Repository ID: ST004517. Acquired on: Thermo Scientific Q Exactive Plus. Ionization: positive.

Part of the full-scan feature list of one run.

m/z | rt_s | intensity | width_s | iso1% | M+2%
98.512 | 7 | 2.8e6 | 35 | - | -
118.086 | 20 | 2.8e6 | 12 | - | -
158.961 | 23 | 1.2e6 | 12 | - | -
88.076 | 25 | 2.0e6 | 4 | - | -
114.091 | 27 | 2.5e6 | 18 | - | -
158.961 | 29 | 1.1e6 | 16 | - | -
88.076 | 30 | 2.1e6 | 15 | - | -
118.086 | 32 | 2.8e6 | 15 | - | -
202.629 | 38 | 1.2e6 | 3 | - | -
199.611 | 38 | 5.0e5 | 3 | - | -
228.614 | 39 | 2.5e6 | 5 | - | -
84.081 | 39 | 2.4e6 | 4 | - | -
90.526 | 39 | 1.7e6 | 2 | - | -
142.589 | 39 | 1.3e6 | 4 | - | -
195.621 | 39 | 1.1e6 | 4 | - | -
192.118 | 39 | 1.1e6 | 5 | 18 | -
207.111 | 39 | 1.0e6 | 4 | 32 | -
142.074 | 39 | 6.5e5 | 4 | - | -
193.113 | 39 | 5.3e5 | 4 | - | -
218.984 | 40 | 4.1e6 | 3 | - | -
95.060 | 40 | 3.8e6 | 4 | - | -
92.043 | 40 | 3.6e6 | 3 | - | -
139.527 | 40 | 3.1e6 | 3 | - | -
101.025 | 40 | 3.1e6 | 3 | - | -
200.973 | 40 | 3.1e6 | 3 | 22 | -
99.531 | 40 | 3.0e6 | 4 | - | -
103.050 | 40 | 2.9e6 | 3 | - | -
94.547 | 40 | 2.8e6 | 4 | - | -
221.149 | 40 | 2.2e6 | 4 | - | -
84.038 | 40 | 2.2e6 | 3 | - | -
218.109 | 40 | 2.1e6 | 4 | - | -
283.026 | 40 | 2.0e6 | 3 | 25 | 24
143.997 | 40 | 2.0e6 | 3 | - | -
89.107 | 40 | 2.0e6 | 3 | - | -
260.010 | 40 | 1.9e6 | 3 | - | -
167.013 | 40 | 1.9e6 | 3 | - | -
124.041 | 40 | 1.8e6 | 3 | - | -
118.035 | 40 | 1.8e6 | 3 | 14 | 22
105.003 | 40 | 1.7e6 | 3 | - | -
92.044 | 40 | 1.7e6 | 3 | - | -
141.051 | 40 | 1.6e6 | 3 | - | -
182.962 | 40 | 1.6e6 | 3 | - | -
149.597 | 40 | 1.5e6 | 3 | - | -
145.741 | 40 | 1.4e6 | 4 | - | -
198.603 | 40 | 1.3e6 | 4 | - | -
251.160 | 40 | 1.2e6 | 3 | - | -
81.521 | 40 | 1.2e6 | 4 | - | -
286.958 | 40 | 1.2e6 | 2 | - | -
239.966 | 40 | 1.1e6 | 3 | - | -
257.977 | 40 | 9.8e5 | 3 | - | -
225.116 | 40 | 9.4e5 | 4 | - | -
100.548 | 40 | 9.3e5 | 3 | - | -
88.990 | 40 | 9.3e5 | 3 | - | -
187.056 | 40 | 8.9e5 | 4 | - | -
268.948 | 40 | 8.4e5 | 3 | - | -
156.014 | 40 | 8.1e5 | 3 | - | -
284.172 | 40 | 7.6e5 | 5 | - | -
87.994 | 40 | 7.2e5 | 3 | - | -
142.035 | 40 | 6.9e5 | 3 | - | -
126.595 | 40 | 6.6e5 | 4 | - | -
261.011 | 40 | 6.5e5 | 2 | - | -
200.103 | 40 | 6.4e5 | 5 | - | -
95.545 | 40 | 6.1e5 | 3 | - | -
262.007 | 40 | 6.1e5 | 2 | - | -
150.413 | 40 | 5.8e5 | 4 | - | -
263.933 | 40 | 5.8e5 | 3 | - | -
124.024 | 40 | 5.3e5 | 3 | - | -
91.027 | 40 | 5.1e5 | 3 | - | -
149.953 | 40 | 2.7e6 | 4 | - | -
235.165 | 40 | 1.8e6 | 4 | - | -
190.979 | 40 | 1.4e6 | 4 | - | -
153.948 | 40 | 1.3e6 | 4 | - | -
205.191 | 40 | 1.3e6 | 4 | - | -
250.621 | 40 | 1.2e6 | 3 | - | -
200.150 | 40 | 8.1e5 | 4 | - | -
109.081 | 40 | 6.9e5 | 3 | - | -
159.592 | 40 | 6.9e5 | 4 | - | -
192.976 | 40 | 6.7e5 | 4 | - | -
105.963 | 40 | 6.1e5 | 4 | - | -
213.608 | 40 | 5.7e5 | 4 | - | -
194.975 | 40 | 5.2e5 | 3 | - | -
138.581 | 41 | 2.7e6 | 4 | - | -
219.134 | 41 | 2.1e6 | 4 | - | -
138.089 | 41 | 1.4e6 | 3 | - | -
261.156 | 41 | 1.3e6 | 4 | - | -
234.145 | 41 | 1.2e6 | 4 | - | -
102.571 | 41 | 1.0e6 | 3 | - | -
248.161 | 42 | 3.9e6 | 3 | - | -
218.150 | 42 | 3.5e6 | 3 | - | -
213.098 | 42 | 2.5e6 | 3 | - | -
167.092 | 42 | 2.5e6 | 3 | - | -
82.065 | 42 | 2.1e6 | 2 | - | -
128.071 | 42 | 1.9e6 | 3 | - | -
146.165 | 42 | 1.8e6 | 4 | - | -
232.140 | 42 | 1.5e6 | 3 | - | -
275.171 | 42 | 1.4e6 | 3 | - | -
195.603 | 42 | 1.4e6 | 3 | - | -
182.097 | 42 | 1.3e6 | 3 | - | -
298.187 | 42 | 1.2e6 | 5 | - | -
167.087 | 42 | 1.2e6 | 3 | - | -
